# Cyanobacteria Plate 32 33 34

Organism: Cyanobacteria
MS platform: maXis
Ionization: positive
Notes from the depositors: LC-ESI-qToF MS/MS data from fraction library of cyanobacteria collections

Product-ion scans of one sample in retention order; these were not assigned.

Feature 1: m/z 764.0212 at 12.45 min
762.009: 100; 762.258: 71; 761.755: 58; 764.022: 58; 607.404: 56; 761.510: 55; 549.363: 43; 505.340: 37; 723.483: 36; 173.116: 32; 491.320: 31; 175.133: 30; 762.511: 30; 709.471: 29; 593.389: 28; 760.526: 27; 230.150: 27; 447.290: 25; 563.378: 24; 564.384: 23; 760.268: 23; 492.323: 22; 760.778: 22; 651.440: 22; 433.282: 20; 233.171: 19; 375.234: 19; 737.500: 19; 637.409: 18; 117.091: 18; 570.364: 18; 460.301: 18; 621.418: 18; 679.460: 18; 526.342: 17; 259.175: 17

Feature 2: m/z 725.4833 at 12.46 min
665.443: 100; 679.462: 87; 725.489: 82; 723.483: 79; 505.338: 64; 607.404: 64; 549.359: 64; 563.376: 61; 709.471: 54; 175.134: 50; 433.281: 50; 621.420: 47; 491.317: 45; 157.124: 43; 447.295: 42; 375.240: 40; 723.243: 39; 677.452: 36; 723.732: 35; 627.918: 35; 710.474: 33; 564.377: 33; 666.442: 33; 161.118: 33; 460.303: 32; 446.281: 31; 518.341: 30; 489.309: 30; 186.121: 30; 608.406: 30; 101.059: 29; 562.368: 29; 722.495: 28; 575.382: 28

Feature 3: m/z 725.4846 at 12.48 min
725.487: 100; 563.377: 57; 505.336: 54; 665.445: 46; 491.317: 46; 651.430: 45; 447.295: 42; 549.359: 41; 723.490: 41; 723.236: 41; 709.468: 40; 607.405: 39; 433.277: 35; 679.459: 33; 175.133: 33; 621.420: 33; 173.117: 30; 375.239: 26; 266.181: 25; 115.075: 25; 446.287: 25; 215.144: 25; 489.311: 25; 622.416: 24; 237.166: 24; 179.114: 24; 666.445: 24; 722.987: 23; 710.982: 22; 575.370: 22; 562.365: 22; 685.435: 22; 453.291: 21; 186.122: 21; 460.294: 21; 389.253: 21

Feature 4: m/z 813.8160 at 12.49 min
811.538: 100; 491.318: 72; 767.509: 66; 809.538: 65; 781.522: 55; 549.361: 55; 709.473: 54; 266.179: 52; 563.379: 52; 811.040: 51; 798.764: 51; 723.489: 49; 753.495: 48; 768.511: 47; 103.076: 46; 115.078: 46; 117.095: 46; 798.266: 46; 533.346: 45; 791.281: 44; 798.537: 43; 593.384: 42; 810.044: 42; 811.307: 42; 511.338: 42; 780.286: 41; 477.312: 41; 179.116: 40; 505.332: 40; 526.850: 39; 143.109: 38; 446.291: 36; 233.175: 36; 798.036: 35; 357.228: 35; 583.383: 35
